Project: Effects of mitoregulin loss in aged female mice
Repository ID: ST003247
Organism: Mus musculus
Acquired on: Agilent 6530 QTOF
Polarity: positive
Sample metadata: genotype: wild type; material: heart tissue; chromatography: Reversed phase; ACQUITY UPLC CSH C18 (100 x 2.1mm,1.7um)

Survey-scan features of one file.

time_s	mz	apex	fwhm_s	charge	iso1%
890	1076.996	7.5e3	9	1	79
890	886.841	6.5e3	4	1	62
890	1088.992	6.2e3	7	1	79
890	289.115	3.4e3	19	-	-
890	811.627	2.5e3	10	-	-
890	479.394	1.7e3	23	-	-
891	991.889	8.9e3	4	-	-
891	1052.995	8.8e3	7	1	72
891	965.869	7.9e3	4	-	-
891	1279.184	5.4e3	9	1	88
891	1103.011	5.1e3	6	1	86
891	1154.111	2.4e3	6	-	-
891	849.783	1.9e3	11	-	-
891	1117.022	1.9e3	11	1	70
891	812.644	1.8e3	7	-	-
891	331.162	2.0e4	18	-	-
891	909.869	9.6e3	3	1	80
891	1083.009	7.7e3	7	1	73
891	1005.964	6.3e3	6	-	-
891	852.819	4.5e3	6	-	-
891	883.790	3.2e3	9	-	-
891	979.925	3.0e3	6	-	-
891	1007.916	2.2e3	4	-	-
891	1194.132	2.1e3	6	-	-
891	240.154	2.0e3	16	-	-
892	1183.063	3.1e3	6	1	79
892	1125.049	2.8e3	9	1	81
892	501.411	2.7e3	20	-	-
892	1141.049	2.7e3	6	1	103
892	1244.152	2.1e3	15	1	88
892	1119.036	1.8e3	5	-	-
893	1097.021	2.4e4	4	1	86
893	548.506	1.1e4	28	-	-
893	1064.981	9.4e3	8	1	63
893	860.843	6.0e3	4	1	67
893	834.825	4.5e3	4	-	-
893	1006.948	4.5e3	7	-	-
893	241.222	3.3e3	17	-	-
893	1131.066	2.9e3	4	-	-
893	1158.060	1.9e3	3	-	-
893	1282.187	1.8e3	9	-	-
893	1133.023	1.7e3	9	-	-
894	974.922	2.4e4	6	1	73
894	1000.940	1.8e4	6	1	70
894	1038.959	1.5e4	10	1	69
894	948.904	1.3e4	4	-	-
894	922.865	7.6e3	6	-	-
894	922.010	5.4e3	32	-	-
894	1109.026	2.8e3	12	1	101
894	1123.039	2.5e3	13	1	72
894	388.256	2.3e3	71	-	-
894	226.212	2.1e3	178	-	-
894	266.244	1.9e3	17	-	-
894	1003.986	1.9e4	4	-	-
894	1028.999	1.9e4	4	1	72
894	1055.014	1.1e4	4	1	75
894	949.891	1.0e4	3	-	-
894	923.851	9.8e3	5	-	-
894	924.841	6.2e3	9	-	-
894	1296.194	1.7e3	9	1	88
894	619.607	1.7e3	4	-	-
894	593.592	1.6e3	6	1	47
895	867.861	1.5e4	4	1	33
895	936.921	1.1e4	3	-	-
895	515.427	2.5e3	18	-	-
895	847.789	1.9e3	3	-	-
896	283.176	6.1e3	104	-	-
896	932.888	5.1e3	8	-	-
896	228.106	2.2e3	24	-	-
896	238.213	1.7e3	18	-	-
896	487.395	1.7e3	18	-	-
896	1156.126	1.6e3	3	-	-
896	1108.036	1.6e3	9	-	-
896	1059.004	1.5e4	15	-	-
896	1023.949	5.7e3	7	-	-
896	906.871	5.1e3	6	-	-
896	1033.988	4.4e3	6	-	-
896	879.820	2.2e3	6	-	-
896	1185.095	1.7e3	7	1	64
899	925.836	4.7e3	15	-	-
899	165.048	2.2e3	41	-	-
899	990.956	1.9e4	9	1	59
899	1030.994	1.8e4	6	-	-
899	1004.984	1.5e4	9	1	67
899	1042.993	1.2e4	9	-	-
899	998.933	8.3e3	7	-	-
899	1211.099	8.1e3	4	1	36
899	1167.077	5.8e3	6	-	-
899	952.864	4.0e3	6	-	-
899	1034.977	3.1e3	6	-	-
899	848.776	1.9e3	4	-	-
899	1248.166	1.7e3	4	-	-
900	1016.973	2.3e4	8	-	-
900	1018.978	7.0e3	4	-	-
900	978.934	5.2e3	6	-	-
900	1006.965	4.6e3	8	-	-
900	954.857	2.2e3	4	-	-
901	1070.009	3.0e3	6	-	-
901	213.190	2.7e3	180	-	-
902	648.459	3.7e3	4	-	-
903	966.885	2.2e3	7	-	-
905	240.153	2.5e3	109	-	-
905	358.368	2.5e3	209	-	-
905	284.178	1.9e3	19	-	-
906	1233.150	4.2e3	4	1	86
906	874.789	3.7e3	27	-	-
906	982.894	3.1e3	12	1	76
906	1285.143	2.7e3	5	-	-
906	923.909	2.7e3	4	-	-
906	944.886	2.4e3	6	-	-
906	959.904	2.0e3	16	-	-
906	1115.079	2.0e3	6	1	76
906	1129.092	1.8e3	4	1	87
906	1097.041	3.7e3	7	1	71
906	1193.119	2.0e3	7	1	91
906	934.898	1.6e3	9	1	83
907	1123.050	3.8e3	4	1	76
907	876.803	3.4e3	28	-	-
907	962.933	2.0e3	10	-	-
907	919.887	1.8e3	8	-	-
908	647.460	6.7e3	125	-	-
908	750.559	5.2e3	154	-	-
908	289.115	2.8e3	87	-	-
908	981.898	2.6e3	13	-	-
908	945.890	2.0e3	12	-	-
908	1012.978	1.8e3	4	-	-
909	765.578	4.4e3	151	-	-
909	1223.127	3.7e3	4	1	87
909	1028.995	2.7e3	6	1	84
909	1087.062	2.2e3	7	1	71
909	995.913	2.1e3	11	1	89
909	1149.071	1.7e3	6	1	74
909	1111.052	1.6e3	4	1	78
909	1175.082	1.6e3	6	1	73
909	1345.236	1.2e4	4	1	109
909	1002.982	5.2e3	5	-	-
909	1329.239	3.0e3	5	1	106
909	834.602	2.9e3	69	1	57
909	1007.931	2.3e3	11	-	-
909	958.888	2.2e3	16	-	-
909	985.909	2.0e3	17	-	-
909	994.900	1.9e3	8	-	-
909	933.892	1.8e3	10	-	-
910	1073.043	3.3e3	8	1	74
910	1021.944	2.0e3	7	1	77
910	1009.927	2.0e3	12	1	74
910	1008.916	1.9e3	9	-	-
910	1048.007	1.8e3	6	-	-
911	1099.053	3.6e3	6	1	71
911	1209.144	2.4e3	6	1	69
911	1125.057	5.6e3	6	1	89
911	1151.074	2.4e3	6	1	77
912	764.575	7.9e3	153	-	-
912	1033.932	1.8e3	7	-	-
913	317.324	2.5e3	120	-	-
913	986.916	2.3e3	14	-	-
913	1035.946	2.0e3	14	1	63
914	1291.183	1.1e4	4	1	103
914	663.455	2.0e3	145	-	-
914	1004.979	1.7e3	6	-	-
915	211.193	7.2e3	179	-	-
915	1127.070	3.9e3	9	1	83
916	1399.313	1.2e4	4	1	112
916	1153.088	3.0e3	6	1	82
916	252.229	2.6e3	51	-	-
916	1101.055	2.2e3	11	1	81
916	326.255	2.2e3	176	-	-
917	288.290	2.1e4	156	-	-
918	1049.959	1.6e3	12	-	-
919	172.883	2.6e3	150	-	-
920	1359.244	3.8e3	4	1	105
920	1155.102	2.0e3	9	1	97
921	648.463	3.4e3	132	-	-
921	121.122	4.6e3	178	-	-
922	107.967	3.3e3	146	-	-
929	289.293	4.6e3	177	-	-
930	242.284	3.7e3	166	-	-
931	1505.350	3.2e3	5	1	116
933	549.507	3.8e3	151	-	-
936	1573.417	5.6e3	5	1	136
936	301.205	1.6e3	72	-	-
940	388.255	2.7e3	161	-	-
943	1525.413	1.7e3	6	1	132
946	284.177	1.9e3	117	-	-
948	1527.427	1.7e3	11	1	111
957	228.105	3.3e3	158	1	22
959	196.128	1.6e3	38	-	-
974	330.335	2.7e3	156	-	-
975	356.352	2.6e3	156	-	-
975	516.427	1.7e3	150	-	-
978	492.405	3.4e3	156	-	-
990	548.504	9.1e3	151	-	-
991	196.129	1.7e3	17	-	-
995	216.922	2.1e3	121	-	-
997	487.393	2.1e3	109	-	-
1004	529.441	2.6e3	151	-	-
1006	316.321	9.9e3	156	-	-
1006	305.157	3.3e3	60	-	-
1007	240.227	1.8e3	97	-	-
1008	751.563	2.7e3	156	-	-
